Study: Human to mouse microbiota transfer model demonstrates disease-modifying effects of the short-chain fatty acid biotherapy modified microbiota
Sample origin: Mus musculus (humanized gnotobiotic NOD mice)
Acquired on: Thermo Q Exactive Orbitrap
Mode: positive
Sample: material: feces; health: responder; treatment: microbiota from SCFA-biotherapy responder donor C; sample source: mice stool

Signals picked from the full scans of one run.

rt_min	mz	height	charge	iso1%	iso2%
4.64	368.2436	1.1e6	-	-	-
4.66	411.2382	3.0e6	-	-	-
4.66	504.2942	1.9e6	-	-	-
4.66	394.2296	1.5e6	-	-	-
4.66	510.3271	1.5e6	-	-	-
4.66	458.2765	1.2e6	-	-	-
4.66	333.2067	1.2e6	-	-	-
4.67	603.3035	3.8e6	1	36	-
4.67	460.2914	3.7e6	1	23	-
4.67	423.2747	3.3e6	-	-	-
4.67	446.2766	3.2e6	-	-	-
4.67	329.2326	2.5e6	-	-	-
4.67	378.2489	2.5e6	1	33	-
4.67	349.2593	2.4e6	-	-	-
4.67	402.2496	2.3e6	-	-	-
4.67	541.2658	2.2e6	-	-	-
4.67	375.2163	2.2e6	-	-	-
4.67	450.2965	2.2e6	-	-	-
4.67	538.2821	1.9e6	-	-	-
4.67	607.3143	1.8e6	-	-	-
4.67	609.3290	1.8e6	-	-	-
4.67	408.2411	1.7e6	-	-	-
4.67	369.2271	1.6e6	-	-	-
4.67	386.2541	1.4e6	-	-	-
4.67	466.2921	1.4e6	-	-	-
4.67	245.1387	1.3e6	-	-	-
4.67	772.2132	1.3e6	-	-	-
4.67	331.2484	1.3e6	-	-	-
4.67	704.3521	1.2e6	-	-	-
4.67	368.2187	1.2e6	-	-	-
4.67	414.2512	1.2e6	-	-	-
4.67	400.2336	1.2e6	-	-	-
4.67	547.3127	1.2e6	-	-	-
4.67	310.2101	1.2e6	-	-	-
4.67	451.2092	1.1e6	-	-	-
4.67	448.1726	1.1e6	-	-	-
4.67	506.2497	1.1e6	-	-	-
4.69	549.2912	5.7e6	1	29	-
4.69	542.2722	5.5e6	-	-	-
4.69	468.3093	3.5e6	-	-	-
4.69	334.1774	1.5e6	-	-	-
4.69	589.2878	1.5e6	-	-	-
4.69	437.1940	1.1e6	-	-	-
4.69	571.2753	1.0e6	-	-	-
4.70	586.3425	3.4e6	1	42	-
4.70	364.2704	2.7e6	1	23	-
4.70	347.2433	2.6e6	-	-	-
4.70	404.2642	1.2e6	-	-	-
4.70	410.2272	1.1e6	-	-	-
4.75	374.3277	4.1e6	-	-	-
4.75	217.1592	1.1e6	-	-	-
4.76	377.2676	1.2e6	-	-	-
4.79	356.2884	4.3e6	-	-	-
4.79	442.3771	4.2e6	1	20	-
4.79	458.3718	2.6e6	-	-	-
4.79	473.3629	2.1e6	-	-	-
4.79	279.1718	2.0e6	-	-	-
4.81	471.3476	3.2e6	1	39	-
4.81	491.3735	2.1e6	-	-	-
4.81	413.3783	1.1e6	-	-	-
4.82	341.1709	5.5e6	-	-	-
4.82	245.1864	5.1e6	1	20	-
4.82	391.2876	1.7e6	-	-	-
4.82	407.2801	1.4e6	-	-	-
4.82	241.1439	1.0e6	-	-	-
4.84	407.2398	5.5e6	-	-	-
4.84	441.2250	1.8e6	-	-	-
4.84	373.2755	1.8e6	-	-	-
4.84	388.1878	1.7e6	-	-	-
4.84	285.1822	1.6e6	-	-	-
4.84	524.2612	1.5e6	1	53	-
4.84	355.2644	1.5e6	-	-	-
4.84	343.1874	1.2e6	-	-	-
4.84	468.2131	1.2e6	-	-	-
4.84	380.2187	1.1e6	-	-	-
4.85	319.1657	3.4e6	-	-	-
4.85	349.2591	2.5e6	-	-	-
4.85	444.2603	2.4e6	-	-	-
4.85	251.1647	2.4e6	-	-	-
4.85	379.1872	1.9e6	-	-	-
4.85	348.1927	1.8e6	-	-	-
4.85	338.1740	1.7e6	-	-	-
4.85	324.1931	1.6e6	-	-	-
4.85	373.1990	1.6e6	-	-	-
4.85	367.2110	1.5e6	-	-	-
4.85	448.1722	1.5e6	-	-	-
4.85	292.2128	1.5e6	-	-	-
4.85	350.2080	1.4e6	-	-	-
4.85	239.1644	1.3e6	-	-	-
4.85	299.1611	1.3e6	-	-	-
4.85	442.3165	1.2e6	-	-	-
4.85	387.2379	1.2e6	-	-	-
4.85	511.2572	1.1e6	-	-	-
4.85	361.1764	1.1e6	-	-	-
4.85	414.2508	1.0e6	-	-	-
4.85	458.2764	1.0e6	-	-	-
4.87	291.1957	5.9e6	-	-	-
4.87	549.2913	5.0e6	1	29	-
4.87	327.2178	4.0e6	-	-	-
4.87	393.2264	3.6e6	-	-	-
